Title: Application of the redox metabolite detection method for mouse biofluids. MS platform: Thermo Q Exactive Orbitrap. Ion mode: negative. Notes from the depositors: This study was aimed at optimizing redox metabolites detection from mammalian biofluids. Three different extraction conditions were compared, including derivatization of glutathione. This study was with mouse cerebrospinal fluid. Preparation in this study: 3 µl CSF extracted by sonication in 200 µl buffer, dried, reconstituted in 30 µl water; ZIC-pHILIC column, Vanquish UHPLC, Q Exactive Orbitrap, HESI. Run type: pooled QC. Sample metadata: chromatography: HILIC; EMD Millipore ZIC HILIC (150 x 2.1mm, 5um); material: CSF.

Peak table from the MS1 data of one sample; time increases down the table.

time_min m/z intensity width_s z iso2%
7.67 115.040 1.3e5 247 - -
7.67 173.118 2.3e4 17 - -
7.67 123.999 2.0e4 11 - -
7.69 416.947 9.3e4 3 - -
7.69 229.987 7.8e4 3 - -
7.69 99.009 2.2e5 63 - -
7.69 101.061 1.9e5 81 - -
7.69 138.986 1.1e5 6 - -
7.69 178.992 8.5e4 6 - -
7.69 260.993 7.1e4 3 - -
7.69 364.992 6.5e4 3 - -
7.69 137.967 2.8e4 6 - -
7.69 127.040 2.7e4 78 - -
7.69 74.994 2.3e4 18 - -
7.69 140.035 2.1e4 11 - -
7.69 297.883 2.0e4 5 - -
7.69 145.087 2.0e4 29 - -
7.69 143.035 1.9e4 11 - -
7.72 80.917 9.3e4 21 - -
7.72 359.024 3.4e4 9 - -
7.72 134.047 2.6e4 15 - -
7.72 180.926 2.6e4 6 - -
7.72 163.040 2.4e4 6 - -
7.72 140.919 1.8e4 15 - -
7.74 86.025 2.6e4 48 - -
7.74 124.988 2.2e4 26 - -
7.74 105.056 2.2e4 74 - -
7.74 332.916 2.0e4 17 - -
7.74 197.097 2.0e4 6 - -
7.76 247.994 6.3e4 12 - -
7.77 87.045 1.7e5 68 - -
7.77 174.013 8.0e4 26 - -
7.77 376.050 3.5e4 11 - -
7.77 111.020 3.3e4 72 - -
7.77 315.034 3.0e4 21 - -
7.77 249.991 2.8e4 6 - -
7.77 163.113 2.7e4 56 - -
7.77 266.931 2.7e4 6 - -
7.77 141.056 2.4e4 27 - -
7.77 305.953 2.2e4 12 - -
7.77 197.155 2.2e4 9 - -
7.77 139.077 2.0e4 57 - -
7.77 198.892 1.8e4 8 - -
7.79 208.935 4.5e4 15 - -
7.79 223.134 2.9e4 9 - -
7.79 121.041 2.9e4 47 - -
7.79 362.987 2.9e4 5 - -
7.79 149.061 2.6e4 21 - -
7.81 330.919 4.8e4 9 - -
7.81 312.908 2.4e4 10 - -
7.82 208.986 1.6e5 29 - -
7.82 426.938 1.3e5 3 - -
7.82 355.052 1.0e5 18 - -
7.82 229.987 4.6e4 2 - -
7.82 416.947 3.4e4 3 - -
7.82 215.033 3.0e4 9 - -
7.82 189.004 2.8e4 23 - -
7.82 278.942 2.6e4 17 - -
7.82 160.962 2.4e4 11 - -
7.82 212.002 2.3e4 11 - -
7.82 213.143 2.2e4 29 - -
7.82 172.025 1.9e4 8 - -
7.84 99.009 2.4e5 24 - -
7.84 142.999 2.2e5 30 - -
7.84 226.013 8.5e4 29 - -
7.84 210.983 4.3e4 32 - -
7.84 152.884 3.3e4 20 - -
7.84 150.887 2.8e4 23 - -
7.84 331.054 2.8e4 9 - -
7.84 137.967 2.6e4 8 - -
7.84 166.023 2.2e4 18 - -
7.86 220.984 1.6e5 14 - -
7.87 167.021 1.7e5 18 - -
7.87 349.039 1.6e5 19 1 -
7.87 94.925 1.1e5 24 - -
7.87 222.981 5.6e4 18 - -
7.87 266.998 5.0e4 15 - -
7.87 133.014 3.9e4 60 - -
7.87 173.082 3.5e4 51 - -
7.87 228.009 3.1e4 18 - -
7.87 280.939 3.0e4 8 - -
7.87 350.073 2.5e4 5 - -
7.87 230.968 2.2e4 5 - -
7.87 157.051 2.2e4 29 - -
7.87 338.898 2.2e4 8 - -
7.87 406.998 2.1e4 11 - -
7.87 266.002 2.0e4 8 - -
7.89 129.092 1.8e5 69 - -
7.89 201.052 1.3e5 18 - -
7.89 135.023 1.0e5 20 - -
7.89 169.087 3.7e4 23 - -
7.89 377.034 3.7e4 20 - -
7.89 155.071 2.7e4 9 - -
7.89 74.962 2.3e4 27 - -
7.89 280.207 2.1e4 8 - -
7.89 351.055 1.9e4 9 - -
7.92 379.003 3.9e4 12 - -
7.92 185.118 3.9e4 122 - -
7.92 153.092 2.2e4 14 - -
7.92 112.040 2.0e4 14 - -
7.94 335.043 2.1e5 9 1 -
7.94 334.047 4.9e4 9 - -
7.94 135.024 2.3e5 11 - -
7.94 306.052 1.6e5 8 - -
7.94 165.029 5.3e4 24 - -
7.94 211.001 3.0e4 17 - -
7.94 152.996 2.9e4 20 - -
7.94 125.024 2.8e4 15 - -
7.94 353.054 2.6e4 3 - -
7.94 299.062 2.3e4 12 - -
7.94 356.056 2.0e4 5 - -
7.94 373.063 1.9e4 20 - -
7.94 207.139 1.8e4 11 - -
7.96 341.019 2.7e4 14 - -
7.97 260.993 1.5e5 3 - -
7.97 229.987 1.5e5 3 - -
7.97 416.947 1.4e5 3 - -
7.97 350.976 1.0e5 3 - -
7.97 276.987 6.3e4 3 - -
7.97 321.985 6.0e4 3 - -
7.97 275.980 4.6e4 3 - -
7.97 303.975 3.8e4 3 - -
7.97 363.038 3.0e4 15 - -
7.97 479.063 2.3e4 9 - -
7.97 123.999 2.2e4 9 - -
7.97 97.030 2.1e4 6 - -
7.97 184.961 1.8e4 6 - -
7.97 166.066 1.8e4 6 - -
7.99 364.991 6.1e4 3 - -
7.99 362.994 5.2e4 2 - -
7.99 275.013 3.9e4 3 - -
7.99 308.906 2.2e4 17 - -
7.99 134.865 4.9e4 18 - -
7.99 322.048 3.7e4 15 - -
7.99 213.982 3.3e4 38 - -
7.99 134.047 3.0e4 14 - -
7.99 202.036 2.7e4 21 - -
7.99 277.145 2.6e4 16 - -
7.99 126.020 2.3e4 24 - -
7.99 249.171 2.2e4 20 - -
7.99 192.976 2.1e4 8 - -
7.99 134.895 2.1e4 8 - -
7.99 368.862 1.9e4 6 - -
7.99 227.129 1.9e4 14 - -
7.99 206.163 1.9e4 6 - -
7.99 135.014 1.8e4 6 - -
8.01 316.981 3.5e4 24 - -
8.01 323.079 2.6e4 11 - -
8.01 266.912 1.8e4 8 - -
8.02 95.980 1.7e5 21 - -
8.02 313.023 1.6e5 12 - -
8.02 96.977 1.1e5 11 - -
8.02 309.064 9.8e4 13 - -
8.02 309.046 7.4e4 14 - -
8.02 238.007 5.5e4 21 - -
8.02 323.060 4.9e4 11 - -
8.02 252.944 4.9e4 15 - -
8.02 408.967 4.8e4 11 - -
8.02 195.811 3.8e4 23 - -
8.02 135.040 3.7e4 14 - -
8.02 591.944 3.6e4 14 1 -
8.02 310.903 3.0e4 14 - -
8.02 136.863 2.9e4 12 - -
8.02 131.071 2.9e4 116 - -
8.02 308.067 2.6e4 11 - -
8.02 199.805 2.5e4 18 - -
8.02 391.001 2.5e4 15 - -
8.02 507.058 2.5e4 12 - -
8.02 162.839 2.4e4 14 - -
8.02 246.057 2.2e4 26 - -
8.02 244.023 2.2e4 9 - -
8.04 271.067 1.1e5 12 - -
8.04 250.947 6.1e4 18 - -
8.04 98.967 2.1e5 23 - -
8.04 92.928 1.4e5 26 - -
8.04 351.008 8.7e4 14 1 46
8.04 287.038 8.4e4 15 - -
8.04 160.842 3.4e4 14 - -
8.04 309.023 3.1e4 11 - -
8.04 111.045 3.0e4 32 - -
8.04 279.037 2.9e4 9 - -
8.04 166.015 2.4e4 12 - -
8.04 87.020 2.2e4 15 - -
8.04 344.991 2.0e4 6 - -
8.04 316.991 1.9e4 17 - -
8.04 280.207 1.9e4 6 - -
8.07 135.035 2.6e5 17 - -
8.07 110.025 2.2e5 237 - -
8.07 239.004 2.2e5 20 - -
8.07 194.986 2.1e5 17 - -
8.07 138.020 1.7e5 32 - -
8.07 135.037 1.0e5 15 - -
8.07 135.038 5.9e4 14 - -
8.07 127.004 4.8e4 35 - -
8.07 161.026 3.6e4 9 - -
8.07 122.033 3.4e4 140 - -
8.07 234.158 2.9e4 11 - -
8.07 194.997 2.8e4 17 - -
8.07 170.053 2.6e4 15 - -
8.07 208.954 2.5e4 9 - -
8.07 123.045 2.1e4 18 - -
8.07 353.054 2.1e4 6 - -
8.07 141.056 1.9e4 20 - -
8.07 204.981 1.9e4 15 - -
8.07 96.922 1.8e4 18 - -
8.07 175.010 1.8e4 14 - -
8.10 135.025 2.3e5 9 - -
8.10 115.004 2.2e5 11 - -
8.10 132.868 7.3e4 33 - -
8.10 214.997 6.6e4 15 - -
8.10 197.808 4.9e4 26 - -
8.10 451.069 4.7e4 9 - -
8.10 167.987 4.5e4 15 - -
8.10 145.020 4.4e4 14 - -
8.10 273.959 3.4e4 14 - -
8.10 509.027 2.9e4 10 - -
8.10 216.993 2.7e4 11 - -
8.10 139.077 2.5e4 8 - -
8.10 411.978 2.4e4 14 - -
8.10 112.999 2.1e4 11 - -
8.10 352.070 1.8e4 3 - -
8.10 364.977 1.8e4 6 - -
8.12 546.958 1.4e5 18 1 -
8.12 96.977 1.1e5 6 - -
8.12 320.998 6.0e4 11 - -
8.12 334.992 5.0e4 20 - -
8.12 181.985 4.7e4 15 - -
8.12 134.047 3.1e4 11 - -
8.12 309.916 3.0e4 15 - -
8.12 296.963 2.9e4 16 - -
8.12 410.964 2.7e4 12 - -
8.12 94.983 2.1e4 11 - -
8.12 280.207 2.1e4 5 - -
8.12 153.031 2.1e4 9 - -
8.15 157.012 1.3e5 21 - -
8.15 138.986 7.5e4 5 - -
8.15 426.938 7.1e4 3 - -
8.15 214.971 4.6e4 11 - -
8.15 416.947 4.6e4 3 - -
8.15 229.987 4.6e4 5 - -
8.15 260.993 4.1e4 3 - -
8.15 166.040 3.9e4 63 - -
8.15 289.037 3.5e4 8 - -
8.15 159.066 3.3e4 62 - -
8.15 182.010 3.2e4 78 - -
8.15 199.134 3.1e4 145 - -
8.15 193.992 2.7e4 11 - -
8.15 364.991 2.2e4 5 - -
8.15 212.002 2.2e4 21 - -
8.15 367.050 1.9e4 17 - -
8.17 315.057 4.4e4 15 - -
8.17 303.034 3.8e4 18 - -
8.17 124.040 3.1e4 27 - -
8.17 250.980 2.9e4 18 - -
8.17 190.988 2.8e4 20 - -
8.17 202.036 2.5e4 17 - -
8.20 138.020 1.5e5 35 - -
8.20 348.055 4.2e4 15 - -
8.20 197.004 3.5e4 12 - -
8.20 302.026 3.0e4 15 - -
8.20 163.113 3.0e4 48 - -
8.20 111.020 2.7e4 42 - -
8.20 117.056 2.5e4 21 - -
8.20 201.113 2.4e4 41 - -
8.20 125.097 2.3e4 23 - -
8.20 167.071 2.1e4 9 - -
8.20 94.984 1.9e4 8 - -
8.20 223.076 1.8e4 11 - -
8.22 99.009 2.0e5 29 - -
8.22 180.991 5.3e4 20 - -
8.22 127.040 2.9e4 51 - -
8.22 157.051 2.7e4 20 - -
8.22 149.061 2.5e4 11 - -
8.22 180.926 2.3e4 15 - -
8.22 254.963 2.0e4 7 - -
8.22 233.191 2.0e4 13 - -
8.22 201.077 1.9e4 14 - -
8.22 123.056 1.9e4 6 - -
8.22 197.155 1.9e4 9 - -
8.22 221.118 1.8e4 6 - -
8.24 291.036 2.8e4 13 - -
8.25 144.006 7.2e4 27 - -
8.25 169.087 5.2e4 54 - -
8.25 123.902 3.7e4 74 - -
8.25 247.994 3.3e4 15 - -
8.25 208.935 2.8e4 18 - -
8.25 138.986 2.8e4 6 - -
8.25 118.051 2.5e4 15 - -
8.25 220.008 2.2e4 17 - -
8.25 134.046 2.1e4 8 - -
8.25 252.994 1.8e4 24 - -
8.25 94.030 1.8e4 11 - -
8.25 166.066 1.8e4 12 - -
8.27 306.985 1.9e5 3 - -
8.27 396.960 1.7e5 3 - -
8.27 88.040 9.2e4 26 - -
8.27 426.938 5.6e4 4 - -
8.27 259.985 4.2e4 5 - -
8.27 160.025 3.7e4 18 - -
8.27 258.985 3.5e4 5 - -
8.27 337.042 3.3e4 18 - -
8.27 396.972 3.3e4 5 - -
8.27 163.077 2.5e4 51 - -
8.27 319.031 2.4e4 6 - -
8.27 259.977 2.3e4 3 - -
8.27 112.012 1.9e4 24 - -
8.30 275.041 3.2e4 17 - -
8.30 262.976 2.6e4 10 - -
8.30 182.008 2.5e4 6 - -
8.30 77.970 2.4e4 9 - -
8.30 125.900 2.0e4 8 - -
8.30 144.976 2.0e4 8 - -
8.32 96.977 1.1e5 6 - -
8.32 145.123 5.9e4 133 - -
8.32 191.039 3.8e4 17 - -
8.32 86.025 2.4e4 41 - -
8.32 94.977 2.2e4 9 - -
8.32 239.140 1.8e4 8 - -
8.35 111.009 2.7e5 8 - -
8.35 313.079 2.0e4 6 - -
8.35 189.004 1.9e4 6 - -
8.35 243.982 1.8e4 6 - -
8.35 108.045 1.8e4 9 - -
8.37 229.987 2.0e5 5 - -
8.37 181.072 1.2e5 20 - -
8.37 260.993 1.2e5 3 - -
8.37 228.932 1.2e5 18 - -
8.37 155.000 7.6e4 8 - -
8.37 278.057 7.1e4 6 - -
8.37 294.904 4.5e4 7 - -
8.37 198.954 4.5e4 24 - -
8.37 134.047 4.1e4 8 - -
8.37 100.040 3.6e4 80 - -
8.37 219.969 3.0e4 6 - -
8.37 137.941 2.0e4 32 - -
8.37 167.038 1.9e4 11 - -
8.37 203.989 1.9e4 14 - -
8.40 188.939 1.3e5 21 - -
8.40 140.978 8.0e4 27 - -
8.40 206.950 6.4e4 29 - -
8.40 348.057 5.0e4 14 - -
8.40 169.098 2.8e4 32 - -
8.40 166.023 2.5e4 42 - -
8.40 166.051 2.2e4 77 - -
8.40 276.932 2.0e4 20 - -
8.42 416.947 2.4e5 3 - -
8.42 100.986 2.3e5 80 - -
8.42 364.991 1.7e5 3 - -
8.42 172.958 1.3e5 36 - -
8.42 260.993 1.1e5 3 - -
8.42 122.968 1.1e5 30 - -
8.42 110.991 9.3e4 8 - -
8.42 279.053 9.1e4 3 - -
8.42 178.992 5.8e4 6 - -
8.42 321.985 5.8e4 3 - -
8.42 155.994 4.8e4 23 - -
8.42 151.004 4.2e4 12 - -
8.42 106.996 3.9e4 15 - -
8.42 204.913 3.5e4 27 - -
8.42 334.896 3.2e4 6 - -
8.42 180.958 3.0e4 27 - -
8.42 381.981 2.6e4 9 - -
8.42 137.967 2.4e4 32 - -
8.42 141.056 2.1e4 14 - -
8.42 96.009 1.9e4 41 - -
8.45 156.943 8.2e4 33 - -
8.45 162.960 7.5e4 26 - -
8.45 295.885 5.9e4 12 - -
8.45 297.883 4.8e4 24 - -
8.45 154.947 3.8e4 39 - -
8.45 258.921 3.7e4 23 - -
8.45 192.973 3.3e4 29 - -
8.45 116.035 3.1e4 60 - -
8.45 134.047 2.3e4 6 - -
8.45 244.906 2.2e4 8 - -
8.45 97.030 2.2e4 12 - -
8.45 265.164 1.8e4 8 - -
8.45 320.896 1.8e4 20 - -
8.47 114.020 6.3e4 32 - -
8.47 262.907 2.7e4 14 - -
8.47 218.031 2.2e4 8 - -
8.50 169.014 1.1e5 26 - -
8.50 213.982 2.9e4 23 - -
8.50 112.040 2.1e4 27 - -
8.50 298.914 1.9e4 21 - -
8.50 257.239 1.8e4 21 - -
8.52 123.009 3.0e4 38 - -
8.52 212.075 2.0e4 9 - -
8.55 201.052 1.4e5 18 - -
8.55 166.999 5.7e4 23 - -
8.55 259.984 2.1e4 6 - -
8.55 220.936 1.9e4 12 - -
8.57 90.971 1.5e5 54 - -
8.57 96.977 9.8e4 9 - -
8.57 93.019 5.8e4 128 - -
8.57 168.012 4.5e4 27 - -
8.57 117.056 2.7e4 20 - -
8.57 303.465 2.5e4 21 - -
8.57 140.966 1.9e4 24 - -
8.60 152.981 6.0e4 32 - -
